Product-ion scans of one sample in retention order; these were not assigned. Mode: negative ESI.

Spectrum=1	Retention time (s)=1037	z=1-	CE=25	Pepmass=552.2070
120.012, 75; 202.039, 34; 202.043, 28; 202.050, 77; 202.079, 1000; 202.101, 99; 202.108, 45; 462.209, 71; 463.215, 38; 494.198, 25
507.207, 133; 508.211, 21; 552.204, 219

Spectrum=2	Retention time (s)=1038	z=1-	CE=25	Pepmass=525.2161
116.928, 186; 202.032, 24; 202.050, 104; 202.079, 1000; 202.101, 112; 202.114, 31

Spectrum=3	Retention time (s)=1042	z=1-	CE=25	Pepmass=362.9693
118.992, 165; 168.989, 519; 202.079, 1000; 202.101, 95; 202.108, 66; 202.119, 25; 202.888, 39; 318.980, 525; 319.983, 32

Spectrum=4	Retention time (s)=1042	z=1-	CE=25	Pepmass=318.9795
118.992, 374; 168.989, 1000; 202.044, 29; 202.050, 44; 202.079, 715; 202.101, 85; 202.107, 31; 318.980, 807

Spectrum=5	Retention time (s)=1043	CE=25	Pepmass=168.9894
150.928, 29; 150.937, 42; 150.946, 30; 150.962, 28; 152.877, 34; 168.989, 1000

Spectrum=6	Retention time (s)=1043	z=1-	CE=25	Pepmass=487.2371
96.960, 756; 202.038, 33; 202.043, 34; 202.050, 88; 202.079, 1000; 202.101, 92; 202.108, 38; 487.237, 733

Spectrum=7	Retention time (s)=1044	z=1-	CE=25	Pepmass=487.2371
96.960, 209; 98.956, 7; 202.039, 10; 202.043, 9; 202.050, 25; 202.079, 318; 202.101, 30; 202.108, 13; 202.887, 7; 487.237, 1000

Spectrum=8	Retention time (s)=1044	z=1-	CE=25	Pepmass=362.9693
118.992, 131; 168.989, 354; 202.019, 25; 202.079, 1000; 202.101, 107; 202.108, 56; 202.120, 21; 318.980, 379; 319.983, 29

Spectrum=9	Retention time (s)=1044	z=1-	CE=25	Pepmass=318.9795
118.992, 379; 168.989, 1000; 169.993, 35; 202.079, 999; 202.101, 120; 202.107, 54; 202.114, 21; 202.119, 20; 318.980, 573

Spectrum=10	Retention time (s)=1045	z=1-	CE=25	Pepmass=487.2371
96.960, 159; 98.956, 25; 202.050, 75; 202.079, 1000; 202.101, 93; 202.114, 33

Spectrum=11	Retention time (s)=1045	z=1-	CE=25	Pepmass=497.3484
202.079, 1000; 202.101, 85; 202.114, 24; 202.888, 26; 497.350, 49

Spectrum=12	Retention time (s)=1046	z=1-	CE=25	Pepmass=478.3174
202.050, 67; 202.079, 1000; 202.101, 87; 202.107, 38; 202.114, 26; 478.319, 159

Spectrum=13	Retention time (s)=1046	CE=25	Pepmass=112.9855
68.995, 1000; 112.985, 74

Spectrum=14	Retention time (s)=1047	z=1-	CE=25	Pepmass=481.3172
89.024, 49; 202.050, 65; 202.079, 1000; 202.101, 105; 202.107, 41; 481.317, 581

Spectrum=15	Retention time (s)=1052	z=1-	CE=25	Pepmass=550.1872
202.044, 44; 202.079, 1000; 202.101, 112

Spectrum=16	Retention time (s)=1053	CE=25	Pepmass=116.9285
59.013, 10; 71.050, 21; 73.029, 214; 99.009, 18; 99.925, 459; 116.928, 1000

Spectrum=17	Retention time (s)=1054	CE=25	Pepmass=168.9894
61.279, 35; 61.460, 27; 63.836, 31; 67.109, 36; 108.665, 29; 139.846, 27; 168.989, 1000

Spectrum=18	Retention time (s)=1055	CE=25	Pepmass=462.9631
202.044, 56; 202.079, 1000; 202.101, 102; 202.107, 42; 202.887, 41

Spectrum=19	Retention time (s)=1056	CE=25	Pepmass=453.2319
96.960, 27; 202.079, 178; 405.265, 21; 406.268, 311; 407.280, 1000; 408.284, 89; 425.291, 30; 453.232, 158

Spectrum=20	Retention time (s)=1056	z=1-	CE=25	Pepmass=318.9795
118.992, 417; 168.989, 1000; 202.079, 645; 202.101, 60; 202.107, 31; 318.980, 713

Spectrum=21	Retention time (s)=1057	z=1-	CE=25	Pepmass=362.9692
118.992, 98; 150.938, 22; 168.989, 347; 202.050, 86; 202.079, 1000; 202.101, 111; 202.114, 27; 318.980, 291

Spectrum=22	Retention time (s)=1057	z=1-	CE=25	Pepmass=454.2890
96.960, 71; 202.050, 42; 202.079, 480; 202.101, 49; 407.280, 1000; 408.283, 635; 409.286, 76; 425.290, 28; 426.294, 21; 454.289, 27

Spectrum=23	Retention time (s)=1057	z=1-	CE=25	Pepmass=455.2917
96.960, 25; 202.050, 81; 202.079, 1000; 202.101, 86; 202.107, 37; 202.114, 31; 202.889, 27; 407.280, 35; 408.283, 578; 409.286, 215

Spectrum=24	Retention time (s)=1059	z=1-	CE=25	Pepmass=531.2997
202.079, 1000; 202.101, 93; 202.108, 47; 202.887, 23; 531.301, 218

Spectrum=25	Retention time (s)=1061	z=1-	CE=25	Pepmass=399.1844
202.038, 42; 202.079, 1000; 202.101, 111; 202.107, 38; 202.114, 32; 202.887, 21; 399.185, 163

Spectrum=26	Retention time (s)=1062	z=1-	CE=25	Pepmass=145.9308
58.038, 382; 83.050, 1000; 100.933, 702; 101.061, 687

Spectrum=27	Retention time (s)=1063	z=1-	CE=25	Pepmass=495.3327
202.038, 29; 202.043, 23; 202.079, 1000; 202.101, 90; 202.108, 52; 202.113, 29; 202.889, 39; 495.334, 32

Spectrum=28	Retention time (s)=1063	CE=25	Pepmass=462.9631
99.045, 21; 201.071, 27; 202.050, 65; 202.079, 1000; 202.101, 78; 202.107, 44; 202.115, 28; 202.888, 48; 418.974, 22

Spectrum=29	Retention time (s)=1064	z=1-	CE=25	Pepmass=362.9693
118.992, 170; 168.989, 509; 202.079, 1000; 202.101, 106; 202.107, 49; 202.114, 43; 202.889, 38; 318.980, 537; 319.983, 40

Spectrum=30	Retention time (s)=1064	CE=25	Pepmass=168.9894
61.935, 25; 123.085, 27; 140.898, 31; 168.989, 1000

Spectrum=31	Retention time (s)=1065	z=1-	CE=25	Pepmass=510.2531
96.960, 159; 202.044, 73; 202.079, 1000; 202.101, 100; 202.108, 62

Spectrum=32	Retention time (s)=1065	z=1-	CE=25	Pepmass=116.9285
71.050, 20; 73.029, 210; 99.008, 21; 99.925, 555; 116.928, 1000

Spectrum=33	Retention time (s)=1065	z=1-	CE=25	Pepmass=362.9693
118.992, 112; 168.989, 358; 202.079, 1000; 202.101, 109; 202.107, 58; 202.120, 29; 318.980, 346; 319.983, 37

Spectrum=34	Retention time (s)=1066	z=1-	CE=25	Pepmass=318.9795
118.992, 391; 150.941, 20; 168.989, 934; 169.993, 44; 202.079, 1000; 202.101, 112; 202.107, 52; 202.114, 39; 318.980, 537

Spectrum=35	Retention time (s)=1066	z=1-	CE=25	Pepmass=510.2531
96.960, 167; 202.039, 23; 202.043, 35; 202.050, 84; 202.079, 1000; 202.101, 89; 202.108, 34; 202.113, 21; 465.322, 30; 510.253, 398

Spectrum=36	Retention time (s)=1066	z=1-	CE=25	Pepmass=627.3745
202.038, 27; 202.043, 25; 202.079, 1000; 202.101, 89; 202.108, 50; 202.888, 35; 627.375, 363

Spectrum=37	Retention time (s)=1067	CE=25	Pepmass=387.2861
202.039, 22; 202.043, 41; 202.079, 1000; 202.101, 105; 202.108, 48

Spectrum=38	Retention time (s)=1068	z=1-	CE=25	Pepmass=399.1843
202.038, 26; 202.050, 59; 202.079, 1000; 202.101, 91; 202.107, 47; 399.185, 190

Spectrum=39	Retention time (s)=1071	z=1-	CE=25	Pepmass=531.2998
202.044, 58; 202.079, 1000; 202.101, 93; 202.108, 52; 202.887, 24; 531.300, 345

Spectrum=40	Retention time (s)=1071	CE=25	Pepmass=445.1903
202.044, 58; 202.050, 71; 202.079, 1000; 202.101, 101; 202.107, 46; 202.120, 24; 202.889, 41; 445.191, 182

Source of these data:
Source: Homo sapiens
Instrument: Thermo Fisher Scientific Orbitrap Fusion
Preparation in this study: Milk and stool extracted with ice-cold methanol (stool in methanol:water 1:1, bead-beaten), diluted 1:10; reversed-phase Luna C18 LC, Orbitrap Fusion, positive and negative mode, 120,000 resolution.
Study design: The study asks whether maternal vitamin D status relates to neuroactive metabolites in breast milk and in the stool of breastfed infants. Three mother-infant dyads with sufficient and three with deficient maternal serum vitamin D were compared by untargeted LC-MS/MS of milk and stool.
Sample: clinical group: maternal vitamin D deficient (25-D <20 ng/mL); material: infant stool; extract: methanol; vitamin d status: Low
Data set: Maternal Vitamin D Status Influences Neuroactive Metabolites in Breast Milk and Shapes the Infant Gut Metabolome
